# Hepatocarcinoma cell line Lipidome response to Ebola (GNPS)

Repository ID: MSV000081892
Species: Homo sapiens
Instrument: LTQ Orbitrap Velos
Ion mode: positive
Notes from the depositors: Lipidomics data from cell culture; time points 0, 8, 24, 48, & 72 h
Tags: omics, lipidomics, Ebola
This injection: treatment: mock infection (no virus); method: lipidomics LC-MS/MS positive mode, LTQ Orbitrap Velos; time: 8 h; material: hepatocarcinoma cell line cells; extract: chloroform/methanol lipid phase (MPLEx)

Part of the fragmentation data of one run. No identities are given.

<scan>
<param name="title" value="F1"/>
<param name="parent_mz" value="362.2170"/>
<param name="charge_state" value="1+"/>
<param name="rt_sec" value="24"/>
<mz>97.085 99.036 101.077 113.143 115.146 123.028 156.999 327.214 344.426 345.206</mz>
<ab>20 23 12 24 10 11 14 11 35 100</ab>
</scan>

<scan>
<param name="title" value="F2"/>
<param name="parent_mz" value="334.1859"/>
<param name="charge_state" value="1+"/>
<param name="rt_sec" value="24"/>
<mz>97.136 99.137 101.088 113.097 115.113 157.055 169.180 171.182 316.302 317.133</mz>
<ab>24 26 32 23 18 19 25 20 51 100</ab>
</scan>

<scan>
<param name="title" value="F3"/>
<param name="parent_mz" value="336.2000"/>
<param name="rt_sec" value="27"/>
<mz>99.079 101.126 115.108 131.009 139.071 276.248 278.201 300.262 318.303 319.248</mz>
<ab>10 15 14 13 10 15 14 11 100 39</ab>
</scan>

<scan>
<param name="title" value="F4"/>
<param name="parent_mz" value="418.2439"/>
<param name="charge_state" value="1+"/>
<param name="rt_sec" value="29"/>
<mz>305.252 359.259 361.156 373.213 375.133 383.261 384.219 391.390 401.207 402.216</mz>
<ab>9 20 13 10 12 11 17 12 100 47</ab>
</scan>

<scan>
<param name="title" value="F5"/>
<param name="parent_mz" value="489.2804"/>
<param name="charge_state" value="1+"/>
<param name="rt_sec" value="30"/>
<mz>284.926 359.285 369.205 401.275 429.264 443.349 454.262 471.293 472.219 480.975</mz>
<ab>19 19 22 15 22 17 19 100 73 65</ab>
</scan>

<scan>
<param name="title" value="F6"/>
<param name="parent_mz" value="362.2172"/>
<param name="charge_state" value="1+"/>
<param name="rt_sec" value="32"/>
<mz>99.063 101.106 111.130 113.144 115.133 123.164 157.080 317.258 344.156 345.258</mz>
<ab>21 14 10 21 12 10 16 10 20 100</ab>
</scan>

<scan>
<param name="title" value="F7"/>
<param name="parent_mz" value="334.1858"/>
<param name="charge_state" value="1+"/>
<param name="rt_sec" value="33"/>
<mz>101.121 115.142 149.170 157.102 167.167 169.099 171.156 299.142 316.248 317.162</mz>
<ab>26 24 17 15 23 24 20 15 47 100</ab>
</scan>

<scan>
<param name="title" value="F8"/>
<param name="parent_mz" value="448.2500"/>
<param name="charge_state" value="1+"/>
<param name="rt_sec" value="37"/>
<mz>97.126 99.001 115.110 123.142 157.053 169.032 318.230 413.292 430.500 431.271</mz>
<ab>16 23 21 20 15 37 55 37 40 100</ab>
</scan>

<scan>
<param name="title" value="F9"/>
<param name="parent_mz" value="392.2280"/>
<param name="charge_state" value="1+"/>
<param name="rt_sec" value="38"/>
<mz>97.058 99.047 113.098 115.064 123.062 157.032 329.244 357.240 374.392 375.185</mz>
<ab>17 25 36 13 16 34 13 34 63 100</ab>
</scan>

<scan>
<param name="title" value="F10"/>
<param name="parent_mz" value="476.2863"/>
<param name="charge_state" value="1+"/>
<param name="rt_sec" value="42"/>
<mz>123.135 346.310 347.234 417.362 419.324 433.405 441.380 458.485 459.342 460.303</mz>
<ab>11 11 13 28 11 10 16 13 100 59</ab>
</scan>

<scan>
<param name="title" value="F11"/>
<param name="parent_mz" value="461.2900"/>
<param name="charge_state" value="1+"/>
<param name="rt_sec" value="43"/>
<mz>255.152 341.150 363.172 401.180 403.314 415.391 425.364 426.301 443.300 444.244</mz>
<ab>13 21 16 12 14 13 11 24 100 68</ab>
</scan>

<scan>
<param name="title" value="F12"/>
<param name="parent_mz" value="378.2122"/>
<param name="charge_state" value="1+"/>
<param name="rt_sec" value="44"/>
<mz>97.009 99.052 101.129 113.021 115.083 141.096 157.139 248.166 360.196 361.196</mz>
<ab>53 71 35 59 71 31 47 38 100 67</ab>
</scan>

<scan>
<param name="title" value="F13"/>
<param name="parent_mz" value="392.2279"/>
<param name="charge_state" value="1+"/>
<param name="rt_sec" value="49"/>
<mz>97.091 99.040 113.095 115.131 157.144 329.311 356.360 357.207 374.281 375.221</mz>
<ab>21 30 33 18 33 21 21 43 64 100</ab>
</scan>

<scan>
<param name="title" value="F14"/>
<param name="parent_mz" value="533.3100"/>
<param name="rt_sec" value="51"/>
<mz>403.186 413.245 457.333 473.290 475.282 498.404 514.684 515.412 516.372 524.832</mz>
<ab>47 27 21 34 35 46 23 100 68 79</ab>
</scan>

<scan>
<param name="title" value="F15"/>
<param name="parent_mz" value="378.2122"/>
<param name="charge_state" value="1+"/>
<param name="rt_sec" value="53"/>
<mz>95.096 99.091 101.120 113.066 123.082 141.083 157.163 248.172 360.272 361.295</mz>
<ab>38 77 65 40 36 32 43 58 100 80</ab>
</scan>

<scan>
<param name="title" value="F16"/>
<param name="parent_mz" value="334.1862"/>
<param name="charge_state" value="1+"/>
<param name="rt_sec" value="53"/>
<mz>97.106 101.104 108.982 111.111 115.059 157.068 171.222 299.184 316.183 317.222</mz>
<ab>29 27 26 26 33 27 29 23 57 100</ab>
</scan>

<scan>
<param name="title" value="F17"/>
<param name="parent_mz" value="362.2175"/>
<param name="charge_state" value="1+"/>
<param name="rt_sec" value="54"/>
<mz>97.092 99.105 113.085 115.118 123.025 157.163 232.148 317.243 327.215 345.238</mz>
<ab>19 17 21 14 11 16 7 4 6 100</ab>
</scan>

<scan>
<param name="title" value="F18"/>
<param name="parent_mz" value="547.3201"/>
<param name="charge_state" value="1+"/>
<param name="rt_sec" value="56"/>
<mz>417.230 449.172 459.327 487.296 489.279 501.346 512.422 528.645 529.343 530.316</mz>
<ab>74 30 29 42 27 27 34 33 100 85</ab>
</scan>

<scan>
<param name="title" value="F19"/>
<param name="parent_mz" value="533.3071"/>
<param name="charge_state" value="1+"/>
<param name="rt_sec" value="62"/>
<mz>343.263 403.274 413.189 473.355 475.308 497.269 498.360 515.360 516.294 525.007</mz>
<ab>23 51 28 27 23 18 31 100 59 86</ab>
</scan>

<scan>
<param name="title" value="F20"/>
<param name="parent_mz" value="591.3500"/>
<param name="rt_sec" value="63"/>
<mz>403.348 461.332 471.354 493.196 503.465 517.361 529.485 531.399 573.343 574.426</mz>
<ab>16 46 23 20 16 22 16 24 100 26</ab>
</scan>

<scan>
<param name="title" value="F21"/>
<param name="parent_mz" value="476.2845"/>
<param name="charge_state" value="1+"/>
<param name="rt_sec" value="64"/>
<mz>123.065 347.295 379.111 417.300 419.270 431.279 441.341 442.227 459.255 460.363</mz>
<ab>9 13 10 13 10 13 13 12 100 45</ab>
</scan>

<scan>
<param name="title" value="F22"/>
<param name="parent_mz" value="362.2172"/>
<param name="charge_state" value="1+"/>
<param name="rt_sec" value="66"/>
<mz>97.118 99.013 123.008 141.124 157.042 232.239 326.676 327.326 344.362 345.260</mz>
<ab>16 23 10 8 20 9 6 11 28 100</ab>
</scan>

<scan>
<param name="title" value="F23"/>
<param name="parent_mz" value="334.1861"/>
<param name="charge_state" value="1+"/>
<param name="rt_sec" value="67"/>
<mz>101.030 113.126 115.153 123.112 157.116 169.207 171.137 299.303 316.279 317.200</mz>
<ab>31 27 18 16 15 20 27 13 48 100</ab>
</scan>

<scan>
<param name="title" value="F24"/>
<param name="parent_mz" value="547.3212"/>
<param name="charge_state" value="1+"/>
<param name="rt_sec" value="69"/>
<mz>417.269 427.230 449.174 459.283 487.361 511.652 512.374 529.227 530.351 547.328</mz>
<ab>38 13 13 13 17 13 13 100 52 33</ab>
</scan>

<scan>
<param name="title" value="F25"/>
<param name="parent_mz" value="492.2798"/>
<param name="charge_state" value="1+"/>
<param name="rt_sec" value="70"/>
<mz>111.041 123.087 157.035 181.098 362.218 432.168 457.250 473.536 474.439 475.248</mz>
<ab>27 29 35 16 56 25 38 25 62 100</ab>
</scan>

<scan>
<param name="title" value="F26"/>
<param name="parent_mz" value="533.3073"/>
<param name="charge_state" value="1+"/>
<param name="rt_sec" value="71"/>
<mz>403.319 413.243 435.131 445.366 473.354 475.203 498.350 515.218 516.308 524.903</mz>
<ab>32 26 26 24 26 27 35 100 59 44</ab>
</scan>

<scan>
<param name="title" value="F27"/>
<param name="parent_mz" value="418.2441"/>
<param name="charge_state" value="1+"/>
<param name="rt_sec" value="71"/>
<mz>97.065 99.044 109.100 123.042 123.081 135.115 154.191 316.819 359.182 418.243</mz>
<ab>91 97 66 100 85 72 65 62 79 96</ab>
</scan>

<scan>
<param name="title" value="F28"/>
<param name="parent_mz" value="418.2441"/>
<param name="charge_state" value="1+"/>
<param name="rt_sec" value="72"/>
<mz>123.059 345.277 359.262 361.294 373.276 375.266 383.321 384.260 401.251 402.273</mz>
<ab>16 13 13 9 18 12 12 17 100 54</ab>
</scan>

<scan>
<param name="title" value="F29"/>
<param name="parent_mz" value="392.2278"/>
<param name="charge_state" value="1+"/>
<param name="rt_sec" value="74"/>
<mz>98.981 111.142 113.097 115.144 157.158 169.038 357.295 373.321 374.250 375.155</mz>
<ab>31 18 47 16 30 15 51 17 98 100</ab>
</scan>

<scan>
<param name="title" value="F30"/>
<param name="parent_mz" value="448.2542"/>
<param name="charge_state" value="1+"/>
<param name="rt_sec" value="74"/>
<mz>113.106 115.149 123.114 141.160 157.131 169.093 318.223 413.243 430.414 431.223</mz>
<ab>13 16 18 15 18 28 30 28 28 100</ab>
</scan>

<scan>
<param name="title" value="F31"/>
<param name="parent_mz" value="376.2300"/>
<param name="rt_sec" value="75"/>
<mz>99.087 113.106 123.139 141.176 157.070 169.149 299.152 341.140 358.418 359.232</mz>
<ab>29 11 6 7 48 7 7 44 25 100</ab>
</scan>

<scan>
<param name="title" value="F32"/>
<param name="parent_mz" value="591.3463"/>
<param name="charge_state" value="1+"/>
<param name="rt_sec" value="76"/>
<mz>329.331 403.098 461.328 471.346 493.153 531.292 533.227 556.400 573.424 574.341</mz>
<ab>15 15 72 25 27 35 25 27 100 33</ab>
</scan>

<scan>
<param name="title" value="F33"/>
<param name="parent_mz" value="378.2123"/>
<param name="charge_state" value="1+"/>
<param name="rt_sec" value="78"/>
<mz>97.104 99.008 115.124 123.107 141.133 157.099 248.125 343.128 360.252 361.231</mz>
<ab>50 76 47 24 41 48 51 26 100 94</ab>
</scan>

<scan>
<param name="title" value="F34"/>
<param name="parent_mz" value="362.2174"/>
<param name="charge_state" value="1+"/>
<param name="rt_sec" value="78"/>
<mz>97.120 99.033 101.031 111.130 113.096 115.145 157.073 215.124 344.300 345.242</mz>
<ab>16 24 11 11 16 10 13 8 22 100</ab>
</scan>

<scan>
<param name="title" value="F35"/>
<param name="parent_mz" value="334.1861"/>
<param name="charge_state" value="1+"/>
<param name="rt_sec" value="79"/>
<mz>97.132 101.080 111.095 113.061 115.091 149.101 169.137 171.107 316.256 317.144</mz>
<ab>34 42 27 31 27 33 41 52 75 100</ab>
</scan>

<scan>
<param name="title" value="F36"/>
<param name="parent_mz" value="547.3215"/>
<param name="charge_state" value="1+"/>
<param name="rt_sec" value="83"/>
<mz>417.225 459.299 487.288 489.284 503.281 511.503 528.596 529.326 530.345 547.314</mz>
<ab>59 30 32 28 27 32 36 100 80 39</ab>
</scan>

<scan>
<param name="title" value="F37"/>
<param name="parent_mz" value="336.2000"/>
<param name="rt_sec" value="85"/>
<mz>97.059 101.085 123.069 139.065 290.266 291.126 294.216 301.331 318.254 319.145</mz>
<ab>7 10 11 9 7 10 8 7 100 32</ab>
</scan>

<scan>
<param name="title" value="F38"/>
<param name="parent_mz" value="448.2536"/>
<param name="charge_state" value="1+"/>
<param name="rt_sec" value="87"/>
<mz>99.116 113.040 115.104 123.110 157.062 169.144 318.204 413.261 430.353 431.248</mz>
<ab>14 17 18 16 15 29 38 31 24 100</ab>
</scan>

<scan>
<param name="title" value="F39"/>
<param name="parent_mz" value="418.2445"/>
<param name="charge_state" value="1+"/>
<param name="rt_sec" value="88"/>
<mz>359.258 361.239 373.326 375.372 377.445 383.420 384.280 391.312 401.314 402.265</mz>
<ab>20 17 14 15 12 22 23 10 100 59</ab>
</scan>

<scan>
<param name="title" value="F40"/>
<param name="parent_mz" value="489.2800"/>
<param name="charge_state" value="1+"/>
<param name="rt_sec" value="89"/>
<mz>359.114 391.189 401.300 429.341 431.278 454.172 470.671 471.337 472.368 480.897</mz>
<ab>25 21 18 23 21 35 27 100 74 58</ab>
</scan>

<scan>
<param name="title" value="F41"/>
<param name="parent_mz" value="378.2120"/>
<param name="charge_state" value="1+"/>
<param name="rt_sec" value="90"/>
<mz>97.136 99.130 101.075 113.107 115.036 141.130 157.073 248.198 360.318 361.265</mz>
<ab>50 65 35 36 64 37 52 36 100 63</ab>
</scan>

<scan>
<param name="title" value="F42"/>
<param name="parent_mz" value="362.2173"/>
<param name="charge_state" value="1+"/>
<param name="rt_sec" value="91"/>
<mz>99.099 101.125 111.112 113.124 115.060 157.129 232.100 327.265 344.331 345.184</mz>
<ab>22 9 9 14 7 10 9 9 23 100</ab>
</scan>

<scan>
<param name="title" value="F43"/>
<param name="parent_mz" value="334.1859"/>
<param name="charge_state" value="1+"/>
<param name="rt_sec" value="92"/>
<mz>97.081 101.067 113.052 123.126 149.091 157.060 171.210 271.257 316.235 317.240</mz>
<ab>21 30 17 13 13 17 17 12 58 100</ab>
</scan>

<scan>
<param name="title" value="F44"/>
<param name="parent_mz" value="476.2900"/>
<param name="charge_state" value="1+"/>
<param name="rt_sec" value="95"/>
<mz>111.088 113.054 122.999 157.006 346.246 399.221 441.152 457.379 458.523 459.308</mz>
<ab>6 11 13 8 14 11 26 8 30 100</ab>
</scan>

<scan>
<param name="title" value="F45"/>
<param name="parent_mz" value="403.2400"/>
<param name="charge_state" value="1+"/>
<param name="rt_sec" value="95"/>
<mz>255.128 305.003 329.276 343.230 357.212 367.096 368.252 384.275 385.302 386.204</mz>
<ab>12 14 12 18 13 14 14 10 100 67</ab>
</scan>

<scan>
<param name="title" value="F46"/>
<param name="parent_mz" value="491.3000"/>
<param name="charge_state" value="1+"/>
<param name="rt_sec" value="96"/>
<mz>361.312 371.213 393.109 403.347 431.445 433.398 447.406 456.317 473.311 474.268</mz>
<ab>13 10 11 11 11 14 10 18 100 58</ab>
</scan>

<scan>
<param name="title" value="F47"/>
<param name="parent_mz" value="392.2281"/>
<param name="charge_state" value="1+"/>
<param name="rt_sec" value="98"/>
<mz>97.084 99.086 101.125 113.067 115.120 123.150 157.069 357.194 374.303 375.205</mz>
<ab>22 21 13 32 20 19 27 48 91 100</ab>
</scan>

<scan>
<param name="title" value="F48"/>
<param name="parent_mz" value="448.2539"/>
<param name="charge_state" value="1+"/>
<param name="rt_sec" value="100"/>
<mz>97.068 113.040 115.036 123.097 157.027 169.042 318.307 413.149 430.318 431.250</mz>
<ab>15 16 21 21 22 31 35 38 28 100</ab>
</scan>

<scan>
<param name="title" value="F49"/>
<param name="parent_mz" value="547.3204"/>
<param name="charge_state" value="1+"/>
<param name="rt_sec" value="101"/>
<mz>417.329 427.302 449.184 459.264 487.222 489.324 512.378 528.716 529.389 530.385</mz>
<ab>60 18 20 29 23 22 23 32 100 55</ab>
</scan>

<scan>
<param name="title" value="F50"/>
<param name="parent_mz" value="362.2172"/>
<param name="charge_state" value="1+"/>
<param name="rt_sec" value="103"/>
<mz>97.057 99.082 111.148 113.030 123.104 157.041 232.116 327.145 344.213 345.169</mz>
<ab>18 20 15 18 11 17 17 12 26 100</ab>
</scan>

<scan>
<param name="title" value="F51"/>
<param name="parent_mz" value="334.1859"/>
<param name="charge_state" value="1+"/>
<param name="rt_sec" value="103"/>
<mz>97.067 111.074 113.139 115.118 167.172 169.077 171.117 299.244 316.281 317.184</mz>
<ab>35 16 27 27 23 28 16 18 42 100</ab>
</scan>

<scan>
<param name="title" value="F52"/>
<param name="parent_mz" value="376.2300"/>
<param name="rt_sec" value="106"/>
<mz>97.059 99.042 111.107 113.071 115.126 157.060 299.104 341.268 358.262 359.151</mz>
<ab>12 29 9 11 7 44 7 36 24 100</ab>
</scan>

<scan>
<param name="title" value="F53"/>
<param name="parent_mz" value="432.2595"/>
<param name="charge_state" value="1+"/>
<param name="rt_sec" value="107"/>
<mz>289.193 335.196 373.188 375.265 387.345 389.256 397.286 398.176 415.202 416.210</mz>
<ab>8 11 15 9 14 7 12 10 89 100</ab>
</scan>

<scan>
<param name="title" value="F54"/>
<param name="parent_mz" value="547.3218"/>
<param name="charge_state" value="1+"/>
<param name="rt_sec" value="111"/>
<mz>311.237 417.135 449.087 487.277 503.232 512.234 528.582 529.377 530.300 547.328</mz>
<ab>17 77 33 19 19 23 25 100 52 37</ab>
</scan>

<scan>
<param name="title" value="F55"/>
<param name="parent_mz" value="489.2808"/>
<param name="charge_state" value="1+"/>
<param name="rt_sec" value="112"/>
<mz>359.307 369.308 391.190 401.369 429.190 453.377 454.254 471.242 472.247 480.842</mz>
<ab>16 29 20 20 16 15 21 100 89 82</ab>
</scan>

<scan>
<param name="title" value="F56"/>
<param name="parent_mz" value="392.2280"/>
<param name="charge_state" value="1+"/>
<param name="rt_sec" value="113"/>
<mz>97.075 99.098 113.037 115.085 157.086 262.144 332.201 357.264 374.288 375.174</mz>
<ab>15 32 29 13 26 14 16 39 63 100</ab>
</scan>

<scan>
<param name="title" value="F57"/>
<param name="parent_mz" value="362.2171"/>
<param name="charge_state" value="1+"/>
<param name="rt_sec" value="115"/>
<mz>97.055 99.113 101.083 113.062 114.941 157.043 215.129 327.234 344.118 345.115</mz>
<ab>17 25 12 11 11 18 8 12 20 100</ab>
</scan>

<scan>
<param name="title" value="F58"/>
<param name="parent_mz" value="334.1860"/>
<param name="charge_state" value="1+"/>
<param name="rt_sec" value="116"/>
<mz>99.109 101.057 111.143 115.037 149.096 169.040 171.194 299.268 316.277 317.263</mz>
<ab>20 21 12 22 14 20 26 15 45 100</ab>
</scan>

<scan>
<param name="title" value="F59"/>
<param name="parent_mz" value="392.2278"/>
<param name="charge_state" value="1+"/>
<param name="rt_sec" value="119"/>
<mz>97.070 99.051 113.093 115.121 157.070 329.338 332.352 357.071 374.356 375.223</mz>
<ab>20 30 27 16 24 20 17 47 68 100</ab>
</scan>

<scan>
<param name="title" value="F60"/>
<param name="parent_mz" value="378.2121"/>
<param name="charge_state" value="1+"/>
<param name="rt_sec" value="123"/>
<mz>97.113 99.109 113.081 115.066 141.124 155.087 157.112 248.198 360.375 361.184</mz>
<ab>34 65 39 58 39 24 57 47 100 76</ab>
</scan>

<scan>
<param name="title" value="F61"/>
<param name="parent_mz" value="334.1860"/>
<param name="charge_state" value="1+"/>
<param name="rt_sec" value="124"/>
<mz>97.089 101.105 113.070 115.104 149.123 167.012 169.103 171.084 316.080 317.167</mz>
<ab>38 25 23 25 19 19 30 29 66 100</ab>
</scan>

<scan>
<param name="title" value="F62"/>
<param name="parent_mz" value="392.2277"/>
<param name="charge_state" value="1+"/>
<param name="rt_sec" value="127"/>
<mz>99.062 101.118 113.027 127.090 149.134 157.151 357.213 373.263 374.287 375.272</mz>
<ab>36 14 42 12 11 31 28 12 74 100</ab>
</scan>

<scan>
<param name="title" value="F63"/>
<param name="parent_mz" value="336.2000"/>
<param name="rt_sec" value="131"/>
<mz>115.139 123.163 204.200 222.278 276.232 278.165 290.345 301.166 318.205 319.164</mz>
<ab>7 6 6 16 10 6 7 9 100 34</ab>
</scan>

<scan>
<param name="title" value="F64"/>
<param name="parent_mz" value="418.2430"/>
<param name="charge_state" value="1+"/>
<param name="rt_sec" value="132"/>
<mz>299.145 305.202 359.294 361.296 363.190 373.282 383.276 384.260 401.232 402.305</mz>
<ab>9 10 18 12 12 11 16 13 100 48</ab>
</scan>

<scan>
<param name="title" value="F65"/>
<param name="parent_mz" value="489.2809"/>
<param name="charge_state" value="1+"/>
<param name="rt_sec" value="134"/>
<mz>359.288 369.181 391.067 401.249 431.279 454.297 470.479 471.321 472.258 480.758</mz>
<ab>17 12 13 11 13 20 10 100 58 56</ab>
</scan>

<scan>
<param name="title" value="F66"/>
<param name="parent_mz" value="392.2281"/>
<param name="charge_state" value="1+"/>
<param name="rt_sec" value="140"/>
<mz>97.080 113.033 157.071 320.263 336.994 348.365 357.281 373.366 374.273 375.196</mz>
<ab>27 30 30 43 30 19 32 28 100 86</ab>
</scan>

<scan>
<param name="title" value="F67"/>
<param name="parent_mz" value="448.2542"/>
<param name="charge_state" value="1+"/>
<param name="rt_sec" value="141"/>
<mz>99.055 109.096 113.047 115.097 123.123 169.058 318.201 413.214 430.337 431.235</mz>
<ab>18 15 15 20 18 26 41 33 47 100</ab>
</scan>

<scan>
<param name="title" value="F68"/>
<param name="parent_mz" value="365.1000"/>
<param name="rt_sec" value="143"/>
<mz>123.167 185.049 203.068 277.327 305.129 307.282 319.259 329.300 346.390 347.287</mz>
<ab>7 30 31 13 13 11 17 15 7 100</ab>
</scan>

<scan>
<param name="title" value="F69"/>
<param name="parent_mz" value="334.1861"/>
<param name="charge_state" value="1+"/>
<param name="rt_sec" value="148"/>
<mz>97.058 99.124 111.075 113.077 115.135 167.077 169.074 171.134 316.225 317.196</mz>
<ab>29 14 15 22 29 27 27 21 59 100</ab>
</scan>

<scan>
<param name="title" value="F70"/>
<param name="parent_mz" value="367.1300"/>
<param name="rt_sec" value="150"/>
<mz>160.045 208.104 232.171 237.107 307.286 309.239 321.248 331.201 335.122 349.278</mz>
<ab>100 19 5 9 6 4 9 8 16 43</ab>
</scan>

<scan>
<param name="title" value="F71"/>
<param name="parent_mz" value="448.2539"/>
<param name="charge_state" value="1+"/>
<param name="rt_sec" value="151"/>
<mz>99.110 113.102 115.114 123.066 157.029 169.141 318.186 413.220 430.384 431.251</mz>
<ab>19 15 27 21 19 38 52 31 45 100</ab>
</scan>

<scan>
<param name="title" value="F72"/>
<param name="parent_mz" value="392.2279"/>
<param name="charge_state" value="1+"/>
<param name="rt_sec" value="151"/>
<mz>99.034 113.079 157.064 320.255 337.081 357.161 373.252 374.296 375.173 384.253</mz>
<ab>32 35 35 80 75 61 27 95 100 29</ab>
</scan>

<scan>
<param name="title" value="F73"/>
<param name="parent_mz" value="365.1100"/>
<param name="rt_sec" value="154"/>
<mz>185.081 203.158 251.200 265.173 277.256 305.278 307.243 319.354 329.357 347.283</mz>
<ab>24 27 17 12 21 32 19 16 10 100</ab>
</scan>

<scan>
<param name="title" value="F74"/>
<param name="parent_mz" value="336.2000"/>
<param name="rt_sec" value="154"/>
<mz>97.073 101.105 222.146 276.156 278.198 290.257 300.299 301.214 318.235 319.172</mz>
<ab>18 11 13 19 13 11 13 11 100 38</ab>
</scan>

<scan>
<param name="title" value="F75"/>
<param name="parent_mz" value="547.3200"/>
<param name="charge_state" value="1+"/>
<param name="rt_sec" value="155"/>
<mz>415.183 417.169 459.191 471.279 487.123 503.383 511.289 512.260 529.331 530.340</mz>
<ab>18 74 25 16 34 26 16 19 100 39</ab>
</scan>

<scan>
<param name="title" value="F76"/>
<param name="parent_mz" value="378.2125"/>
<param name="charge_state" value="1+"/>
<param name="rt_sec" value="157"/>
<mz>99.028 111.120 115.093 123.063 141.040 157.038 248.189 318.240 360.298 361.213</mz>
<ab>100 67 72 40 42 74 83 43 90 96</ab>
</scan>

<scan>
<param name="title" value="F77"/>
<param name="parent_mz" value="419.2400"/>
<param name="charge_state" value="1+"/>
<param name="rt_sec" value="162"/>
<mz>199.240 289.221 319.281 331.237 337.094 359.277 361.165 375.245 401.213 402.233</mz>
<ab>37 10 10 14 21 41 11 17 100 32</ab>
</scan>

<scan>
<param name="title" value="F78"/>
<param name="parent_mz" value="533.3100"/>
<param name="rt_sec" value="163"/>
<mz>403.340 433.348 445.314 451.048 473.243 475.194 498.411 515.242 516.391 524.938</mz>
<ab>51 23 24 49 56 30 22 79 40 100</ab>
</scan>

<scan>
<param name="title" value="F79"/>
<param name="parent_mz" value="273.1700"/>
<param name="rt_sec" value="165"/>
<mz>173.099 191.078 213.231 215.140 227.193 241.226 245.208 255.184 256.179 273.168</mz>
<ab>89 43 20 38 22 36 16 100 34 31</ab>
</scan>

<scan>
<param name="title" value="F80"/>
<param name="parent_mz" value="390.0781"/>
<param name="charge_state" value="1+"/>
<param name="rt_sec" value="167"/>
<mz>185.160 199.141 243.164 288.206 289.193 314.188 357.229</mz>
<ab>7 18 12 100 17 7 7</ab>
</scan>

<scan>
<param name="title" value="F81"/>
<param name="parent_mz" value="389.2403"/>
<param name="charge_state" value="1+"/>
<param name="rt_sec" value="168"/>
<mz>185.136 199.126 243.149 288.209 314.219 357.252</mz>
<ab>5 19 12 100 8 8</ab>
</scan>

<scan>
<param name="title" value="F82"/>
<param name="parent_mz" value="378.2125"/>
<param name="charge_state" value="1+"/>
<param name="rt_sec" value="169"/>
<mz>99.111 113.085 123.130 141.147 157.129 248.166 318.281 345.262 360.266 361.315</mz>
<ab>57 38 33 34 35 48 43 43 100 85</ab>
</scan>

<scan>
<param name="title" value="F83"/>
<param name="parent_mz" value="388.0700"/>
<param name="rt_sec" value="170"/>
<mz>96.081 138.128 139.132 181.085 183.063 255.121 346.027 370.063 388.075</mz>
<ab>1 29 2 1 1 2 1 1 100</ab>
</scan>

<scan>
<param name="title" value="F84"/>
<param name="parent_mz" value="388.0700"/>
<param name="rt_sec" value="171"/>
<mz>181.117 183.155 195.158 255.119 325.185 343.231 353.174 369.410 370.395 371.245</mz>
<ab>5 4 4 17 4 4 11 8 17 100</ab>
</scan>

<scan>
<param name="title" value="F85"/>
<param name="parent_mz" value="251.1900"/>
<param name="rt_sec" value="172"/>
<mz>59.059 117.089 123.036 135.111 175.119 191.222 193.226 205.141 209.176 233.172</mz>
<ab>39 100 17 13 85 12 29 9 15 77</ab>
</scan>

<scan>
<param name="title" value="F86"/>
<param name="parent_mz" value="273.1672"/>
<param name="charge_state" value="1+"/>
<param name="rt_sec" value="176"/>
<mz>113.094 159.091 173.193 195.179 213.140 215.150 227.285 231.264 255.237 256.164</mz>
<ab>11 8 14 15 17 32 41 17 100 49</ab>
</scan>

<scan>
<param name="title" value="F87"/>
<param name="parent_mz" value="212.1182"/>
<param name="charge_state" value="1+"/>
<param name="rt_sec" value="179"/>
<mz>82.013 119.028 148.074 154.183 166.193 169.050 170.159 180.207 194.235 195.059</mz>
<ab>7 9 15 11 7 8 8 14 100 20</ab>
</scan>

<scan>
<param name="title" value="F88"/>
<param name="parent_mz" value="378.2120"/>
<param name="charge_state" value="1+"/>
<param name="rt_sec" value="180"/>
<mz>99.111 101.138 111.073 113.056 115.069 141.152 157.088 248.206 360.209 361.245</mz>
<ab>62 27 27 35 34 30 30 42 100 53</ab>
</scan>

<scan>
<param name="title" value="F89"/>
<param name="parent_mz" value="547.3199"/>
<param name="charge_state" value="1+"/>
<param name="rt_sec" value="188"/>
<mz>417.275 427.281 449.056 459.295 487.241 489.469 511.615 512.415 529.260 530.314</mz>
<ab>29 15 20 14 33 19 13 21 100 49</ab>
</scan>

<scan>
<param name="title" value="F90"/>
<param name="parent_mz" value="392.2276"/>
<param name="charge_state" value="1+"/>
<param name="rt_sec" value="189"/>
<mz>97.093 99.079 113.142 123.087 157.095 337.045 347.318 357.269 374.308 375.190</mz>
<ab>19 20 21 14 17 100 42 33 72 92</ab>
</scan>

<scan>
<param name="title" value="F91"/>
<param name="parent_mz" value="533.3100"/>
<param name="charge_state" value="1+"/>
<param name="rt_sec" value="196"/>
<mz>343.198 403.246 435.180 445.303 473.461 475.309 498.345 515.262 516.274 524.856</mz>
<ab>17 39 14 14 24 15 13 100 52 40</ab>
</scan>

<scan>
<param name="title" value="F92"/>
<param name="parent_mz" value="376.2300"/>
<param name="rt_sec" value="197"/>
<mz>97.041 99.054 113.115 115.148 157.012 169.176 299.325 341.132 358.262 359.165</mz>
<ab>10 32 10 9 42 9 10 44 26 100</ab>
</scan>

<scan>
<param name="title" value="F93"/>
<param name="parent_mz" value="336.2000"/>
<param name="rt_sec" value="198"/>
<mz>97.077 101.042 115.104 123.094 222.236 248.250 278.155 285.229 318.264 319.227</mz>
<ab>14 8 7 8 7 6 5 5 100 45</ab>
</scan>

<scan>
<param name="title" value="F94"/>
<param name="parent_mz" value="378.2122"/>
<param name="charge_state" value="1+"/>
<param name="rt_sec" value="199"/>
<mz>97.109 99.076 111.135 113.083 115.058 141.082 157.111 248.131 360.362 361.265</mz>
<ab>39 54 32 34 44 40 35 59 85 100</ab>
</scan>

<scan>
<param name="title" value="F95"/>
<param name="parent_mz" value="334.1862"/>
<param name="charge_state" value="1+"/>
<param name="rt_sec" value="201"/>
<mz>97.093 99.039 101.101 111.138 113.137 157.178 169.147 171.111 316.193 317.271</mz>
<ab>29 22 23 15 24 21 28 22 55 100</ab>
</scan>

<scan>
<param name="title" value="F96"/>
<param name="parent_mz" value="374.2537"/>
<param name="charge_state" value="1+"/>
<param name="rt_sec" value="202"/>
<mz>113.060 146.118 374.254</mz>
<ab>40 82 100</ab>
</scan>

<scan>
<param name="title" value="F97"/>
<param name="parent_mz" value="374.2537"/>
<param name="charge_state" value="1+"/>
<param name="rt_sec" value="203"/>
<mz>86.085 113.013 146.120 169.185 187.125 297.157 339.198 356.294 357.266</mz>
<ab>55 22 100 4 4 5 12 17 50</ab>
</scan>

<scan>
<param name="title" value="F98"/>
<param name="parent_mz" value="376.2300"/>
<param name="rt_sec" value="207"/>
<mz>97.071 99.027 123.090 146.098 157.087 169.127 313.329 341.251 358.359 359.212</mz>
<ab>14 39 8 8 49 14 8 37 29 100</ab>
</scan>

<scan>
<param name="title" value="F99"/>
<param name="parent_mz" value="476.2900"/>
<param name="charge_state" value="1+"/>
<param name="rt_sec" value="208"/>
<mz>113.070 123.071 157.036 215.146 346.269 399.248 441.280 457.324 458.396 459.303</mz>
<ab>10 8 8 7 18 9 16 9 19 100</ab>
</scan>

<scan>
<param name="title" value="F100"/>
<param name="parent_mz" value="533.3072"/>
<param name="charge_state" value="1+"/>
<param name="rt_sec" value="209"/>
<mz>343.218 403.274 413.292 473.303 475.335 497.473 498.413 515.215 516.305 524.792</mz>
<ab>16 42 17 42 41 16 28 100 65 56</ab>
</scan>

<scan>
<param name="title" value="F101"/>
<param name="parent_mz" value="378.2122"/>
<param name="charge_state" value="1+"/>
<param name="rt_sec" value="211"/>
<mz>97.066 111.127 113.016 115.109 123.142 157.088 248.273 359.439 360.295 361.141</mz>
<ab>44 37 44 47 29 34 38 28 100 60</ab>
</scan>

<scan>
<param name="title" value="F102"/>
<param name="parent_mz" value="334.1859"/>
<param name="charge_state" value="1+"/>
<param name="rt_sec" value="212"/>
<mz>97.127 98.998 101.055 109.062 113.130 115.143 169.121 171.183 316.309 317.243</mz>
<ab>38 24 25 24 28 19 36 24 54 100</ab>
</scan>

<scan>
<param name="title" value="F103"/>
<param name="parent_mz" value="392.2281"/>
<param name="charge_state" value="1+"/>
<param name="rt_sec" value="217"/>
<mz>99.079 113.034 157.149 329.135 332.218 341.244 357.224 373.425 374.307 375.198</mz>
<ab>34 32 26 22 15 16 38 21 82 100</ab>
</scan>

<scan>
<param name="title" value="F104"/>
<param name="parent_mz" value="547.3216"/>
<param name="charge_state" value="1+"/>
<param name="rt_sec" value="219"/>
<mz>417.287 449.359 459.400 487.383 489.484 503.467 512.444 515.404 529.293 530.297</mz>
<ab>40 16 15 15 18 14 18 14 100 55</ab>
</scan>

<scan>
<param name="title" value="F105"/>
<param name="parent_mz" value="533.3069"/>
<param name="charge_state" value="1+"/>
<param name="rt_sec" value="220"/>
<mz>403.271 435.073 473.332 475.322 487.463 498.376 514.766 515.433 516.365 525.027</mz>
<ab>46 14 29 30 15 22 20 100 44 44</ab>
</scan>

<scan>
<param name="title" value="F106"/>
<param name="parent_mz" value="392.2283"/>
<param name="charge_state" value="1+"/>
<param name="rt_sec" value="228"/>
<mz>97.101 99.043 113.029 115.079 123.088 157.084 262.260 357.231 374.298 375.143</mz>
<ab>22 24 43 16 14 25 15 38 80 100</ab>
</scan>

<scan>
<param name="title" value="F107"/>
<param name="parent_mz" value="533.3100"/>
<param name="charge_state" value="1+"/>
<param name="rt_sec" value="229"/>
<mz>255.141 343.244 403.328 471.448 473.393 475.276 498.376 515.317 516.400 525.022</mz>
<ab>13 12 36 16 30 27 26 100 60 54</ab>
</scan>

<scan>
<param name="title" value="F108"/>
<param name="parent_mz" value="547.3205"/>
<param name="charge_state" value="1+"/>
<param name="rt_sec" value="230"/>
<mz>417.285 449.168 459.369 473.314 487.349 489.259 511.292 512.433 529.235 530.297</mz>
<ab>35 13 14 10 23 16 11 19 100 47</ab>
</scan>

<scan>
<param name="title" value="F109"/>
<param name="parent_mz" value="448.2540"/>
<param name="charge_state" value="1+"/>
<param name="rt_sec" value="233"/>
<mz>97.107 99.096 113.148 115.077 157.059 169.108 318.170 413.258 430.348 431.269</mz>
<ab>12 14 19 16 12 30 30 24 30 100</ab>
</scan>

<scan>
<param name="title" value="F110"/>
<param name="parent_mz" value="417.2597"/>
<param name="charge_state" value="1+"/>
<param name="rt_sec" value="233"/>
<mz>97.124 99.051 111.061 123.139 157.046 341.124 373.213 383.163 400.441 401.208</mz>
<ab>10 15 7 8 11 8 7 23 31 100</ab>
</scan>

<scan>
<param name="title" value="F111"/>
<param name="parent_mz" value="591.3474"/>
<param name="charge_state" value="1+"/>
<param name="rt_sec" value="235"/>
<mz>401.352 461.332 493.166 503.390 517.460 531.344 533.320 556.427 573.311 574.293</mz>
<ab>16 62 14 18 13 44 36 16 100 46</ab>
</scan>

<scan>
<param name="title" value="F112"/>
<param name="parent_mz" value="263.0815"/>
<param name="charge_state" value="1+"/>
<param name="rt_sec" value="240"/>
<mz>123.021 132.139 167.163 189.212 203.184 205.248 217.207 227.278 235.209 245.212</mz>
<ab>6 40 7 7 10 8 11 8 6 100</ab>
</scan>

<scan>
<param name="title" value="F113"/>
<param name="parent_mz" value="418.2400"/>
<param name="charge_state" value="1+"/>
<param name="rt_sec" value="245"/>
<mz>99.041 123.123 157.081 341.235 343.248 358.285 367.373 383.287 400.396 401.247</mz>
<ab>9 8 11 17 5 8 6 26 23 100</ab>
</scan>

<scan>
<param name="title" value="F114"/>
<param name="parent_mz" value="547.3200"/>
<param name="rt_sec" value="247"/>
<mz>311.345 417.319 449.105 487.237 489.268 511.287 512.301 515.371 529.389 530.294</mz>
<ab>15 47 16 16 18 13 21 19 100 68</ab>
</scan>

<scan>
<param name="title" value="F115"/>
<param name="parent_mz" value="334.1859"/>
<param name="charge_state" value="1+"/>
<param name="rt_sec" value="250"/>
<mz>99.049 111.060 113.145 149.162 157.037 167.124 169.065 171.116 316.168 317.234</mz>
<ab>24 18 15 16 16 21 23 23 40 100</ab>
</scan>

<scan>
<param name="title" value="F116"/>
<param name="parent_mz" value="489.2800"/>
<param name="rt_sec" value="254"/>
<mz>359.206 391.174 401.302 431.110 433.290 453.415 454.332 471.351 472.327 480.846</mz>
<ab>21 13 13 18 17 13 20 100 74 52</ab>
</scan>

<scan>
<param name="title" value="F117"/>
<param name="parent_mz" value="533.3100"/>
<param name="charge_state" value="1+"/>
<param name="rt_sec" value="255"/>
<mz>343.240 403.242 445.305 473.265 475.321 477.291 498.270 515.280 516.229 524.853</mz>
<ab>13 37 13 30 18 18 25 100 56 43</ab>
</scan>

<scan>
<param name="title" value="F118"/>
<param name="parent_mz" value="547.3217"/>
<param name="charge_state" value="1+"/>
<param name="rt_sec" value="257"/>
<mz>417.234 449.169 459.352 485.347 487.431 512.403 515.331 529.233 530.270 538.568</mz>
<ab>47 14 16 14 19 25 17 100 71 14</ab>
</scan>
